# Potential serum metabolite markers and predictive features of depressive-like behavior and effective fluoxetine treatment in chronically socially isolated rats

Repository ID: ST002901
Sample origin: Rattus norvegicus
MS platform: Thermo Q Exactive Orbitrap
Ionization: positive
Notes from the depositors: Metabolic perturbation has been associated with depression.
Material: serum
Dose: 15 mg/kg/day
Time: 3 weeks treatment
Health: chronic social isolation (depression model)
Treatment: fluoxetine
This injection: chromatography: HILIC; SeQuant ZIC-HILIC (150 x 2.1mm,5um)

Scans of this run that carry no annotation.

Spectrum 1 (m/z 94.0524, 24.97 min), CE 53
M/Z: 54.0340,55.1940,66.0990,68.2119,71.7293
I: 100,85,83,85,86

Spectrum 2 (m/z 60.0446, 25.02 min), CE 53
M/Z: 60.0448,60.0561,60.0812
I: 27,100,28

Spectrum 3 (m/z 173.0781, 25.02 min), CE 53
M/Z: 58.0725,86.0965,113.0319,173.0796
I: 72,97,72,100

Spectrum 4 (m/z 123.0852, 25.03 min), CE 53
M/Z: 62.1090,65.4679,74.3699,80.0499,96.0446,103.6149
I: 28,27,27,77,100,24

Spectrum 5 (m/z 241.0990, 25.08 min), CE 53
M/Z: 65.9214,67.9360,86.9930,127.0126,128.0164,223.0893,241.1005
I: 13,13,17,88,100,19,45

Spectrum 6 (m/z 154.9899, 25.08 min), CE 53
M/Z: 72.9374,103.0155,114.0916,147.1710
I: 100,54,75,62

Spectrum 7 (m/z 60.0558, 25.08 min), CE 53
M/Z: 60.0449,60.0561,60.0812
I: 27,100,28

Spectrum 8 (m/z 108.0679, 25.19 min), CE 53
M/Z: 50.6087,69.8250,74.2451,75.6287
I: 82,93,99,100

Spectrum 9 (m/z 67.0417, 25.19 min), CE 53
M/Z: 61.5122,64.2333
I: 81,100

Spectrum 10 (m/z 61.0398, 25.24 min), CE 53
M/Z: 61.0401,61.0845
I: 100,2

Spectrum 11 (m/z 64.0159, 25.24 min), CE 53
M/Z: 53.2243,54.4334,55.4217,57.8242,57.8920,58.0989,58.1814,60.4043,61.7801,64.0185
I: 62,61,53,60,57,58,54,56,58,100

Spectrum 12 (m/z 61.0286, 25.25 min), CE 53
M/Z: 55.1792
I: 100

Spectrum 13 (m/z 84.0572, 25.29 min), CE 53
M/Z: 56.0499,61.9354
I: 100,35

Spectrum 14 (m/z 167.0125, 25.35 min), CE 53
M/Z: 52.9973,90.0416,114.7510,126.0193
I: 66,81,76,100

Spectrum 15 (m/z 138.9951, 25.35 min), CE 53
M/Z: 54.1262,80.8096,85.8588
I: 86,100,99

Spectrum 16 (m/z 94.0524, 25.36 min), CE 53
M/Z: 60.0674,61.5942,62.3601,67.4157,72.2518,80.0485
I: 67,84,100,70,82,86

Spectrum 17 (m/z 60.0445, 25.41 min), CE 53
M/Z: 60.0448,60.0560,60.0812
I: 25,100,31

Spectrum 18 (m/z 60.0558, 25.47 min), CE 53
M/Z: 60.0448,60.0561,60.0812
I: 23,100,29

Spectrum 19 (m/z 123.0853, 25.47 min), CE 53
M/Z: 51.8881,57.1896,69.7250,74.0504,80.0498,81.5623,90.8253,95.6117,96.0447,103.3560
I: 47,53,47,49,83,49,51,53,100,52

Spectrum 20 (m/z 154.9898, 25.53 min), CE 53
M/Z: 53.3316,56.7016,59.9660,114.0907,132.7328
I: 83,75,92,100,99

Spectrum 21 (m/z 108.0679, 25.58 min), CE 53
M/Z: 55.5195,75.8641,82.3469,85.7454,93.3735
I: 85,84,93,100,89

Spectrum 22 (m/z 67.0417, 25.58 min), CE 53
M/Z: 64.0658,67.0378
I: 83,100

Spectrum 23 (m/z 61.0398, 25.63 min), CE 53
M/Z: 57.4138,61.0401
I: 1,100

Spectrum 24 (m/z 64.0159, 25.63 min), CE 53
M/Z: 52.5594,54.5284,55.3662,61.6080,64.0187
I: 65,58,67,71,100

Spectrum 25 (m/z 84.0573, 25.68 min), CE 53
M/Z: 52.9978,56.0499
I: 37,100

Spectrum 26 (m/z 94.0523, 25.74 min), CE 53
M/Z: 50.0686,54.0344,73.5959,78.4877,81.6005,86.1963,89.4740
I: 75,89,83,78,100,82,90

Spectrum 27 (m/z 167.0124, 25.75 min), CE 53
M/Z: 76.5172,80.5543,84.3521,93.5817,93.8968,126.0192,131.6113,132.2742,142.2596,144.9020
I: 48,41,58,41,45,100,46,48,40,46

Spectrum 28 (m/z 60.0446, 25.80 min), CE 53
M/Z: 60.0448,60.0561,60.0812
I: 21,100,30

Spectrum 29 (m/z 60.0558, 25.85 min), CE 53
M/Z: 54.9281,60.0561
I: 1,100

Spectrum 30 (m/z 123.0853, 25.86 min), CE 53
M/Z: 77.0918,80.0496,91.1187,96.0446,96.0720
I: 50,100,48,98,62

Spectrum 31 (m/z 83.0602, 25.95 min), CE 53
M/Z: 74.0967,83.0606
I: 41,100

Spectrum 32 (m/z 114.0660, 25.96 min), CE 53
M/Z: 52.0137,78.1089,114.0663
I: 17,17,100

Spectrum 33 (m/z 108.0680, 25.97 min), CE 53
M/Z: 52.3389,53.5714,62.8565,63.1221,64.4542,67.8897
I: 92,99,94,87,100,94

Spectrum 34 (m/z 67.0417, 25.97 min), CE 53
M/Z: 54.1613
I: 100

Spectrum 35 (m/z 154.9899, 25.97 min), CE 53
M/Z: 72.9371,92.9869,111.8535
I: 99,100,92

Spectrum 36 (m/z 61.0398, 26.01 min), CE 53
M/Z: 53.2043,59.1418,61.0401
I: 1,2,100

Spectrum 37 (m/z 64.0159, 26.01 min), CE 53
M/Z: 52.9209,64.0188
I: 49,100

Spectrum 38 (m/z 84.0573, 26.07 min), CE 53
M/Z: 56.0500,74.0965
I: 100,64

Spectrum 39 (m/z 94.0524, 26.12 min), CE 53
M/Z: 54.0343,66.2734,67.6263,78.9646,89.2772
I: 100,60,48,51,58

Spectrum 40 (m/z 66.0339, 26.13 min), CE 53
M/Z: 66.0342
I: 100

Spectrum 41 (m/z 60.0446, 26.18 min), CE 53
M/Z: 60.0448,60.0561,60.0812
I: 22,100,27

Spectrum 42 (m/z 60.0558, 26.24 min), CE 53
M/Z: 60.0449,60.0561,60.0812
I: 22,100,26

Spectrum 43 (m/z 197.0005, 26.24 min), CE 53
M/Z: 57.6883,59.5317,63.4811,65.1452,72.9373,75.3129,84.4079,100.7302,120.7091,191.9418
I: 37,42,40,39,100,51,44,40,44,45

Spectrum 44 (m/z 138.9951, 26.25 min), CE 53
M/Z: 61.3995,64.5128,109.4968,121.0403
I: 91,77,91,100

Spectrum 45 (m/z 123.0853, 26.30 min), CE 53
M/Z: 80.0495,96.0269,96.0447,96.0723
I: 56,42,100,50

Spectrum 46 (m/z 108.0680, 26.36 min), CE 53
M/Z: 54.6368,62.3295,62.4923,81.2381,84.4612,86.5254,91.4993,92.4372,103.9885
I: 88,75,81,100,89,85,86,87,95

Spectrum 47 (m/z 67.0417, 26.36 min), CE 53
M/Z: 50.5062,51.9275
I: 96,100

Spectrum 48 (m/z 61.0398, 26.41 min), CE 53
M/Z: 51.7951,54.9081,57.2438,61.0401
I: 1,1,2,100

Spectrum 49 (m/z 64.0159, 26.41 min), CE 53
M/Z: 64.0184
I: 100

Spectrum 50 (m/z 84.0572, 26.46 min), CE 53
M/Z: 56.0500,60.0674,69.0580
I: 100,48,59

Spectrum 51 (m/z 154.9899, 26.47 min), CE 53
M/Z: 63.9740,75.4029,89.3458,115.9293,123.3194
I: 71,81,100,94,89

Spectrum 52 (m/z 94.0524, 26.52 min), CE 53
M/Z: 51.7848,60.4571
I: 99,100

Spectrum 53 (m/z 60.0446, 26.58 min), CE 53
M/Z: 60.0448,60.0561,60.0812
I: 24,100,28

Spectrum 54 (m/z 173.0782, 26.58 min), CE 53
M/Z: 75.9135,86.0965,125.9486,173.0794
I: 49,100,55,79

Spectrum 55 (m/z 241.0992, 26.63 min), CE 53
M/Z: 82.1110,89.0083,105.0390,127.0127,128.0156,129.0670,130.0742,169.8890,170.9386,241.1008
I: 12,13,14,100,84,18,15,14,13,39

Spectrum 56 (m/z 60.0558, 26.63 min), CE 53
M/Z: 53.0652,57.0291,60.0561
I: 1,1,100

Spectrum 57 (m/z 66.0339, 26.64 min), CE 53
M/Z: 66.0342
I: 100

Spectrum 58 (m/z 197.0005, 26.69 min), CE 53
M/Z: 60.6923,71.7402,75.7291,78.9673,83.6183,88.5601,93.9865,106.5284,136.5966,185.9211
I: 64,73,67,65,75,67,65,73,79,100

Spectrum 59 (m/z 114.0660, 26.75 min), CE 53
M/Z: 51.7203,73.4513,82.3229,88.9892,99.4130,114.0663
I: 13,15,16,15,15,100

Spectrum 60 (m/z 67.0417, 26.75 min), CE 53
M/Z: 65.4580,67.0378
I: 62,100

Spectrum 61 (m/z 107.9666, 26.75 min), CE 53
M/Z: 51.8065,56.1993,58.3553,66.9874,68.3080,73.0118,80.3226,92.4111
I: 75,89,85,89,100,79,82,97

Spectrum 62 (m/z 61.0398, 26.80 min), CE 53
M/Z: 60.5254,61.0401,61.0846
I: 1,100,3

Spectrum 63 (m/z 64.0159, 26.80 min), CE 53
M/Z: 51.1429,64.0185
I: 36,100

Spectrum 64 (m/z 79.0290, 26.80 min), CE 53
M/Z: 52.0188,79.0298
I: 100,9

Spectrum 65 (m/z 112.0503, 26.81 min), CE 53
M/Z: 95.0243,112.0510
I: 33,100

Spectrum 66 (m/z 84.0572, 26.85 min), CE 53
M/Z: 56.0500,81.1165
I: 100,27

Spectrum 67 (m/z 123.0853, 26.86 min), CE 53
M/Z: 53.9595,75.0940,80.0496,86.1188
I: 42,38,100,44

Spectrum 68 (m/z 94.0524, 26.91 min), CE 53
M/Z: 50.2327,54.0344,55.3886,65.9836
I: 60,100,63,58

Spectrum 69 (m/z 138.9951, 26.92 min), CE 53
M/Z: 50.9068,68.5859,113.5099
I: 62,67,100

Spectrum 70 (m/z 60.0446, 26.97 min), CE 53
M/Z: 60.0449,60.0561,60.0812
I: 27,100,27

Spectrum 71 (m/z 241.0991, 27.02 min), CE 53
M/Z: 63.0817,76.9165,117.0667,127.0126,128.0158,203.0164,241.0991
I: 16,18,20,100,100,19,36

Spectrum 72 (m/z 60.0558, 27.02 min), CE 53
M/Z: 60.0449,60.0561,60.0812
I: 28,100,25

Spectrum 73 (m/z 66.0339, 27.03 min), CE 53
M/Z: 50.2219,66.0342
I: 5,100

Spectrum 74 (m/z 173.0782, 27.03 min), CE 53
M/Z: 59.0303,86.0968,92.0634,117.2960
I: 45,100,48,44

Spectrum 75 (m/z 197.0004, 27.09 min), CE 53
M/Z: 61.0401,63.3884,64.8089,65.2291,72.9372,75.7433,106.5155,158.1445
I: 73,75,84,71,100,80,99,92

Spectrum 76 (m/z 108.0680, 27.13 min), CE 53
M/Z: 60.5834,63.3366,64.8013,77.8508
I: 75,76,78,100

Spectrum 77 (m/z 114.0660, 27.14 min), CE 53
M/Z: 89.7548,114.0668
I: 18,100

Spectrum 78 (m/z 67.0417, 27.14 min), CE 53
M/Z: 52.6047,59.7201,60.2579,60.3769
I: 92,89,93,100

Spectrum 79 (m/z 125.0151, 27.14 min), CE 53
M/Z: 50.0411,125.0156
I: 46,100

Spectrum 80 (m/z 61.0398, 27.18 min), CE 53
M/Z: 61.0401
I: 100

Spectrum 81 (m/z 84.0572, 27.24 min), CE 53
M/Z: 56.0499,73.6999,81.6777
I: 100,66,63

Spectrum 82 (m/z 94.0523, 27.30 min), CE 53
M/Z: 54.0343,64.9501,66.9355,74.5397,75.2160,81.2067,87.6107
I: 100,64,68,65,89,69,76

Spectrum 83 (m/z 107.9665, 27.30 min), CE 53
M/Z: 52.3264,53.7433,63.1053,65.8200,67.0451,95.4464
I: 67,69,75,73,69,100

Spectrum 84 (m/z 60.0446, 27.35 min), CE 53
M/Z: 60.0449,60.0561,60.0812
I: 47,100,31

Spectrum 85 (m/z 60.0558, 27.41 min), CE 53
M/Z: 60.0448,60.0561,60.0812
I: 49,100,32

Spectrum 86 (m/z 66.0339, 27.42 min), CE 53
M/Z: 50.4268,66.0342
I: 5,100

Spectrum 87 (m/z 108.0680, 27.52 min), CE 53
M/Z: 56.4809,60.1261,101.1758
I: 87,100,98

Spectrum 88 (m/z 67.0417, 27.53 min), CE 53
M/Z: 66.0342,67.0294,67.0375
I: 69,100,18

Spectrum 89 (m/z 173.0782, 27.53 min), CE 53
M/Z: 78.0995,86.0966,105.9199,164.9386
I: 58,100,59,69

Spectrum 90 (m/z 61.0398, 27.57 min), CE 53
M/Z: 61.0401,61.0844
I: 100,2

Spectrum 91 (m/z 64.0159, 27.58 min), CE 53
M/Z: 51.6782,54.3283,64.0186
I: 39,50,100

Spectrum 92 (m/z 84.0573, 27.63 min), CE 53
M/Z: 50.5367,56.0500
I: 35,100

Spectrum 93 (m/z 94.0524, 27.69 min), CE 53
M/Z: 50.8853,54.0344,58.3194,86.4085
I: 66,100,66,93

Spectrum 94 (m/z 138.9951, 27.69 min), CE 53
M/Z: 51.3587,76.7078,89.7480,100.5404,123.3026,123.6321,125.8001
I: 86,74,87,100,86,88,89

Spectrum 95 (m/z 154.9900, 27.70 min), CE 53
M/Z: 60.2258,84.4367,84.8099
I: 90,91,100

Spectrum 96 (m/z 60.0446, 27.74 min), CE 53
M/Z: 58.6484,60.0449,60.0561,60.0812
I: 1,98,100,38

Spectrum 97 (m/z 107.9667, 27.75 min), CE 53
M/Z: 51.5232,56.3818,72.8834,80.7283
I: 88,76,100,81

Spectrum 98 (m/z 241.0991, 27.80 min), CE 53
M/Z: 87.8621,91.9514,116.0578,127.0127,128.0160,128.0256,157.1162,169.0329,212.9016,241.1002
I: 20,58,27,64,100,23,23,28,25,38

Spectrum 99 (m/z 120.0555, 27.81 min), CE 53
M/Z: 56.1596,58.2599,68.3447,89.8983
I: 89,100,96,95

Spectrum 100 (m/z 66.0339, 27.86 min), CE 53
M/Z: 55.2147,66.0342
I: 5,100

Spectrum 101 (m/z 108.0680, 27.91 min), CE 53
M/Z: 59.8712,65.1647,71.8835
I: 100,92,95

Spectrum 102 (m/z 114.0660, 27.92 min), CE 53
M/Z: 57.2121,61.4839,79.0552,90.7918,96.4361,114.0666
I: 19,21,23,26,21,100

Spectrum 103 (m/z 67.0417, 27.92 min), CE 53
M/Z: 52.5536,64.0431
I: 94,100

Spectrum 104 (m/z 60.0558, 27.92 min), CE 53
M/Z: 60.0449,60.0561,60.0812
I: 100,75,29

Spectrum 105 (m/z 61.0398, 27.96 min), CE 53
M/Z: 61.0401
I: 100

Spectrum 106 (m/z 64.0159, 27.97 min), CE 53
M/Z: 53.8117,54.5404,55.4521,59.3001,59.5348,60.0150,60.7068,61.8245,62.4783,64.0185
I: 44,44,45,44,51,43,42,43,41,100

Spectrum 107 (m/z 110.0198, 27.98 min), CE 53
M/Z: 55.5396,57.0620,68.4582,71.6809,75.3055,106.9541
I: 86,93,100,88,96,90

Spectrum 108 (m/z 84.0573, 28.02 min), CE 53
M/Z: 56.0499,57.1157,59.2246,70.7534
I: 100,32,31,33

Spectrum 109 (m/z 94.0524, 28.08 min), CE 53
M/Z: 52.3240,52.5902,54.0344,58.6828,60.9208,79.6884,91.1896
I: 67,58,100,67,68,68,67

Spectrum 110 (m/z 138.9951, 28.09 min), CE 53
M/Z: 73.0867,84.7570,114.1585,117.8114,119.3228
I: 95,100,94,97,100

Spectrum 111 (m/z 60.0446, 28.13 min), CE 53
M/Z: 60.0449,60.0561,60.0812
I: 100,50,21

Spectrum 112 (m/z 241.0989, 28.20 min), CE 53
M/Z: 50.0197,52.0289,79.0466,82.8951,127.0130,128.0162,225.8515
I: 25,35,29,31,75,100,37

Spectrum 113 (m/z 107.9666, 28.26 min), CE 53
M/Z: 53.1813,53.2206,53.3548,60.2551,75.9990,104.5830
I: 90,88,87,81,100,100

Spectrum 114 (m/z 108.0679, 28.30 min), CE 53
M/Z: 51.3766,52.1721,56.4718,61.0270,61.3123,62.5873
I: 87,81,75,95,85,100

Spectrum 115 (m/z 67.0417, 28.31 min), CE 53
M/Z: 51.8787,56.7061
I: 93,100

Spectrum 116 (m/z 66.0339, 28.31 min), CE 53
M/Z: 61.8981,66.0342
I: 5,100

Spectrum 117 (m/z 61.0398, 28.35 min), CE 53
M/Z: 61.0401,61.0846
I: 100,1

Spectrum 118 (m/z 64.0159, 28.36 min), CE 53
M/Z: 61.2232
I: 100
